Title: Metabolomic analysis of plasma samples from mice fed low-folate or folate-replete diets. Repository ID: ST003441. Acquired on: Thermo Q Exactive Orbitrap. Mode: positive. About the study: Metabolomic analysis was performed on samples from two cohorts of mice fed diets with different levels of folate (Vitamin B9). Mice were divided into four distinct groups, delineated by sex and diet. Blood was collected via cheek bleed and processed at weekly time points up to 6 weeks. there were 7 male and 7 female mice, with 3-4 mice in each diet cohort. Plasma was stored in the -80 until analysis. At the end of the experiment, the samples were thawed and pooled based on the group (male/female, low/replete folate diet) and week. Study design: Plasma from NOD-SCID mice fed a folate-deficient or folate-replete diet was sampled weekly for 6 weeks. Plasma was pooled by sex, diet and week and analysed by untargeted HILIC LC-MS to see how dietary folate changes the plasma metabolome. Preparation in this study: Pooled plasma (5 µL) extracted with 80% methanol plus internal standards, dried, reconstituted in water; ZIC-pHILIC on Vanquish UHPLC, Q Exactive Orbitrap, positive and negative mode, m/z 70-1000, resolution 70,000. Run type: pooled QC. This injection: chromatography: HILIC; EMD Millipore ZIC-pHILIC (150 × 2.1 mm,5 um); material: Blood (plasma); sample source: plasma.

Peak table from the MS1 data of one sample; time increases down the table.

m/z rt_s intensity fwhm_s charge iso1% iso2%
90.065 295 1.0e5 20 - - -
181.053 297 6.4e5 17 - - -
298.114 297 3.4e5 19 - - -
113.060 297 3.1e5 17 - - -
176.104 297 2.0e5 14 - - -
113.035 297 1.7e5 17 - - -
91.971 297 1.6e5 29 - - -
84.396 297 1.6e5 35 - - -
245.095 297 1.2e5 26 - - -
271.129 297 1.1e5 19 - - -
396.168 297 9.7e4 27 - - -
120.066 297 9.5e4 12 - - -
414.141 298 3.6e5 23 - - -
77.038 298 2.3e5 8 - - -
182.085 298 1.6e5 27 - - -
525.374 298 1.3e5 37 - - -
800.614 298 1.3e5 24 - - -
549.300 298 1.1e5 19 - - -
787.661 298 9.7e4 46 - - -
371.315 298 9.7e4 11 - - -
201.087 298 9.0e4 15 - - -
120.085 299 7.3e5 18 - - -
194.085 299 6.7e5 149 1 17 -
166.094 299 6.4e5 13 - - -
152.047 299 5.8e5 32 - - -
210.050 299 4.7e5 25 - - -
834.760 299 4.5e5 39 - - -
176.121 299 3.7e5 15 - - -
166.142 299 3.5e5 12 - - -
129.143 299 1.7e5 19 - - -
120.088 299 1.7e5 17 - - -
353.207 299 1.3e5 39 - - -
148.076 299 1.3e5 17 - - -
110.078 299 1.2e5 20 - - -
79.054 299 1.0e5 19 - - -
544.340 299 1.0e5 7 - - -
206.103 299 9.5e4 8 - - -
242.158 299 7.8e4 14 - - -
138.055 300 6.3e5 19 - - -
176.105 300 3.6e5 13 - - -
313.176 300 3.3e5 196 - - -
338.144 300 2.5e5 29 - - -
84.508 300 1.7e5 24 - - -
176.175 300 1.7e5 18 - - -
244.063 300 1.6e5 24 - - -
174.107 300 1.4e5 23 - - -
887.453 300 1.3e5 12 - - -
121.065 300 1.3e5 18 - - -
297.159 300 1.2e5 64 - - -
811.665 300 1.2e5 40 - - -
271.166 300 1.1e5 25 - - -
92.639 300 9.7e4 13 - - -
87.175 300 9.3e4 92 - - -
886.116 301 4.0e5 18 3 102 -
167.084 301 3.7e5 17 - - -
199.116 301 2.7e5 19 - - -
87.399 301 2.6e5 28 - - -
178.118 301 2.1e5 20 - - -
92.045 301 2.0e5 12 - - -
175.116 301 1.9e5 15 - - -
84.396 301 1.7e5 25 - - -
169.097 301 1.0e5 13 - - -
157.086 301 1.0e5 17 - - -
798.068 301 1.0e5 13 - - -
173.117 301 9.8e4 14 - - -
92.083 301 9.7e4 19 - - -
848.767 301 9.5e4 17 - - -
115.095 301 9.2e4 33 - - -
882.774 303 7.4e5 19 3 138 -
158.090 303 7.1e5 19 - - -
140.079 303 5.6e5 18 - - -
107.049 303 3.3e5 15 - - -
207.113 303 3.2e5 20 - - -
91.054 303 3.1e5 20 - - -
548.297 303 3.0e5 20 - - -
217.140 303 2.0e5 20 - - -
119.073 303 1.9e5 12 - - -
90.055 303 1.8e5 37 - - -
416.028 303 1.6e5 27 - - -
763.592 303 1.4e5 29 - - -
814.686 303 1.2e5 40 - - -
127.098 303 1.0e5 26 - - -
190.086 304 5.5e5 19 - - -
103.955 304 3.2e5 196 - - -
166.144 304 3.1e5 14 - - -
93.070 304 2.9e5 18 - - -
166.077 304 2.7e5 15 - - -
97.065 304 9.8e4 8 - - -
120.046 305 3.4e5 20 - - -
168.093 305 3.0e5 8 - - -
114.073 305 2.5e5 14 - - -
329.005 305 2.3e5 201 - - -
887.118 305 2.3e5 9 - - -
152.108 305 2.2e5 18 - - -
804.550 305 1.4e5 39 - - -
246.134 305 1.3e5 33 - - -
127.087 305 1.2e5 7 - - -
179.093 305 1.1e5 6 - - -
558.323 305 1.1e5 17 - - -
90.066 305 1.1e5 9 - - -
87.044 305 1.1e5 7 - - -
781.254 305 1.0e5 18 - - -
254.091 305 9.7e4 15 - - -
89.618 305 9.4e4 23 - - -
785.648 305 8.6e4 14 - - -
129.066 306 3.0e5 17 - - -
121.078 306 2.9e5 20 - - -
215.094 306 2.7e5 40 - - -
129.100 306 2.6e5 14 - - -
404.217 306 2.0e5 15 - - -
220.077 306 1.9e5 25 - - -
269.074 306 1.9e5 19 - - -
150.063 306 1.8e5 17 - - -
933.457 306 1.8e5 14 2 92 -
86.951 306 1.5e5 27 - - -
98.077 306 1.1e5 21 - - -
115.050 306 1.0e5 13 - - -
203.103 306 9.8e4 37 - - -
775.725 306 9.2e4 8 - - -
161.096 306 8.8e4 31 - - -
84.620 306 8.3e4 31 - - -
166.029 307 3.4e5 20 - - -
84.508 307 1.7e5 13 - - -
203.184 307 1.6e5 15 - - -
176.051 307 1.4e5 20 - - -
173.137 307 1.1e5 29 - - -
735.572 307 1.1e5 36 - - -
169.084 308 2.8e5 17 - - -
212.014 308 2.4e5 32 - - -
621.313 308 2.3e5 28 - - -
836.410 308 2.3e5 23 - - -
91.971 308 2.1e5 30 - - -
212.109 308 1.9e5 8 - - -
904.589 308 1.2e5 35 - - -
830.086 308 1.1e5 11 - - -
325.176 308 9.8e4 15 - - -
92.676 308 9.1e4 39 - - -
168.069 310 9.6e5 21 - - -
836.076 310 5.0e5 30 - - -
212.086 310 4.4e5 31 - - -
328.139 310 3.7e5 26 - - -
92.008 310 2.9e5 39 - - -
829.752 310 2.1e5 9 - - -
285.155 310 1.8e5 32 - - -
151.061 310 1.8e5 9 - - -
338.166 310 1.6e5 17 - - -
87.511 310 1.3e5 18 - - -
215.103 310 1.2e5 37 - - -
286.140 310 1.2e5 36 - - -
192.102 310 1.2e5 42 - - -
421.200 310 1.1e5 17 - - -
371.315 310 8.7e4 29 - - -
98.060 310 8.5e4 38 - - -
176.177 310 7.7e4 11 - - -
182.102 311 1.4e5 26 - - -
211.169 311 1.1e5 25 - - -
219.195 311 1.1e5 25 - - -
226.107 311 9.9e4 56 - - -
278.196 311 9.8e4 32 - - -
185.092 311 8.9e4 23 - - -
873.771 311 8.2e4 8 - - -
141.066 312 8.1e5 25 - - -
160.097 312 4.7e5 25 - - -
102.091 312 1.7e5 30 - - -
301.139 312 1.3e5 21 - - -
156.065 312 1.3e5 20 - - -
84.056 312 8.6e4 20 - - -
212.105 313 4.3e5 11 - - -
165.076 313 3.1e5 27 - - -
125.000 313 1.3e5 43 - - -
258.081 313 1.2e5 14 - - -
837.614 313 8.9e4 18 - - -
174.076 313 8.3e4 10 - - -
228.232 313 8.3e4 36 - - -
166.123 313 8.2e4 20 - - -
358.114 314 1.2e5 10 - - -
280.121 314 1.0e5 31 - - -
90.066 314 9.0e4 16 - - -
284.124 314 8.2e4 17 - - -
212.164 314 8.1e4 17 - - -
189.073 316 5.7e5 14 - - -
237.114 316 4.1e5 11 - - -
182.079 316 1.8e5 18 - - -
302.171 316 1.3e5 39 - - -
212.112 316 1.3e5 17 - - -
127.050 316 1.1e5 38 - - -
861.428 317 1.3e5 14 - - -
380.173 317 8.9e4 14 - - -
835.074 318 8.6e5 23 3 141 -
842.735 318 3.0e5 13 3 80 -
254.140 318 2.9e5 12 - - -
87.399 318 1.9e5 14 - - -
236.117 318 1.1e5 5 - - -
210.124 318 1.0e5 24 - - -
350.121 318 9.5e4 21 - - -
92.082 318 9.2e4 10 - - -
252.048 318 9.0e4 52 - - -
259.096 318 8.5e4 7 - - -
210.114 319 3.8e5 8 - - -
193.088 319 2.9e5 10 - - -
